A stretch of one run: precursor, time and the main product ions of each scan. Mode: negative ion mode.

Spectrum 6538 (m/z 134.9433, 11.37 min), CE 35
{"peakList": {"50.077": 48,"59.013": 100,"99.925": 53}}

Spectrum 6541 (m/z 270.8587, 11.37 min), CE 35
{"peakList": {"57.064": 70,"57.938": 100,"59.013": 89,"129.148": 75,"203.814": 90}}

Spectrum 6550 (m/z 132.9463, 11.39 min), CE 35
{"peakList": {"54.985": 18,"55.933": 18,"59.013": 100,"77.050": 17,"87.039": 20}}

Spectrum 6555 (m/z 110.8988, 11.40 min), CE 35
{"peakList": {"66.034": 100,"67.413": 79,"71.064": 82,"99.415": 81}}

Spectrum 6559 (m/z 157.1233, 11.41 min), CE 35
{"peakList": {"59.014": 100}}

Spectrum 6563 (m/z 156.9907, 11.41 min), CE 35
{"peakList": {"59.014": 100}}

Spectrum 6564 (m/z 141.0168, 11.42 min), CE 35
{"peakList": {"59.014": 100}}

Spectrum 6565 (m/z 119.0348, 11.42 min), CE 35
{"peakList": {"59.014": 100}}

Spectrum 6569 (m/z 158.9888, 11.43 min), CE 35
{"peakList": {"59.014": 100,"61.018": 6}}

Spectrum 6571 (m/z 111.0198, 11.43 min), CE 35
{"peakList": {"61.587": 36,"63.276": 40,"66.117": 33,"75.945": 36,"95.021": 32,"96.169": 37,"111.019": 100}}

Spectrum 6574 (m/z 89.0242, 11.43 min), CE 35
{"peakList": {"54.917": 43,"57.266": 50,"66.435": 51,"67.333": 45,"69.255": 43,"86.574": 41,"87.053": 46,"89.024": 100}}

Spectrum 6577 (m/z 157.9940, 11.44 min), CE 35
{"peakList": {"59.014": 100,"60.017": 25}}

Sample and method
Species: Vibrio cholerae
Instrument: Thermo Fusion Orbitrap
Strain: N16961 background
Material: bacterial cells
Method: hilic neg
Sample: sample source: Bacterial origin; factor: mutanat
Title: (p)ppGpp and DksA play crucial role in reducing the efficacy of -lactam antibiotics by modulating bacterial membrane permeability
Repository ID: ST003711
